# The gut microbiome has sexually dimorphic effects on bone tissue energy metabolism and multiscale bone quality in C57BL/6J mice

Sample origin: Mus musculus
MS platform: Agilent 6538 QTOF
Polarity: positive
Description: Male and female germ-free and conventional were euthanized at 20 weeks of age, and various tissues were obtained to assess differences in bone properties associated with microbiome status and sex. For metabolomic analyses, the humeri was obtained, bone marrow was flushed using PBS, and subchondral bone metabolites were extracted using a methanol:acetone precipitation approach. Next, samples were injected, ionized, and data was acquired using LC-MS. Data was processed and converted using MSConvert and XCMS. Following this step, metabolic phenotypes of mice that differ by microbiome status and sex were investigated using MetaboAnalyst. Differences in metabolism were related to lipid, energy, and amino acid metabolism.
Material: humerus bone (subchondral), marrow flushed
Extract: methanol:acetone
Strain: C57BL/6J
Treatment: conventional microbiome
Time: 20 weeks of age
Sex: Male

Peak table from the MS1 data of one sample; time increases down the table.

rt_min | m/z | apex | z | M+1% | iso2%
22.44 | 295.147 | 2.8e3 | - | - | -
22.46 | 285.329 | 4.1e3 | - | - | -
22.46 | 215.119 | 3.5e3 | - | - | -
22.46 | 447.901 | 3.5e3 | - | - | -
22.46 | 311.923 | 3.2e3 | - | - | -
22.46 | 213.144 | 3.0e3 | - | - | -
22.46 | 296.289 | 2.4e3 | - | - | -
22.46 | 124.505 | 1.4e3 | - | - | -
22.48 | 124.198 | 3.4e3 | - | - | -
22.48 | 651.855 | 2.7e3 | - | - | -
22.48 | 505.852 | 2.6e3 | - | - | -
22.48 | 625.863 | 2.4e3 | - | - | -
22.48 | 557.874 | 2.3e3 | - | - | -
22.48 | 215.139 | 2.2e3 | - | - | -
22.50 | 369.880 | 2.3e3 | - | - | -
22.50 | 422.875 | 2.2e3 | - | - | -
22.50 | 282.271 | 2.1e3 | - | - | -
22.50 | 161.013 | 1.8e3 | - | - | -
22.53 | 437.867 | 3.9e3 | - | - | -
22.53 | 522.586 | 2.7e3 | - | - | -
22.53 | 284.907 | 2.6e3 | - | - | -
22.53 | 349.176 | 2.3e3 | - | - | -
22.53 | 331.204 | 2.2e3 | - | - | -
22.55 | 151.126 | 5.1e3 | - | - | -
22.55 | 162.992 | 3.8e3 | - | - | -
22.57 | 379.907 | 2.9e3 | - | - | -
22.57 | 777.808 | 2.4e3 | - | - | -
22.60 | 515.882 | 3.6e3 | - | - | -
22.60 | 289.155 | 2.4e3 | - | - | -
22.60 | 254.244 | 1.8e3 | - | - | -
22.64 | 625.854 | 3.3e3 | - | - | -
22.64 | 133.956 | 3.2e3 | - | - | -
22.64 | 379.913 | 2.9e3 | - | - | -
22.64 | 368.417 | 2.8e3 | - | - | -
22.64 | 462.862 | 1.7e3 | - | - | -
22.66 | 447.894 | 4.6e3 | - | - | -
22.66 | 573.840 | 2.6e3 | - | - | -
22.66 | 124.346 | 1.7e3 | - | - | -
22.69 | 184.887 | 4.9e3 | - | - | -
22.69 | 693.843 | 3.3e3 | - | - | -
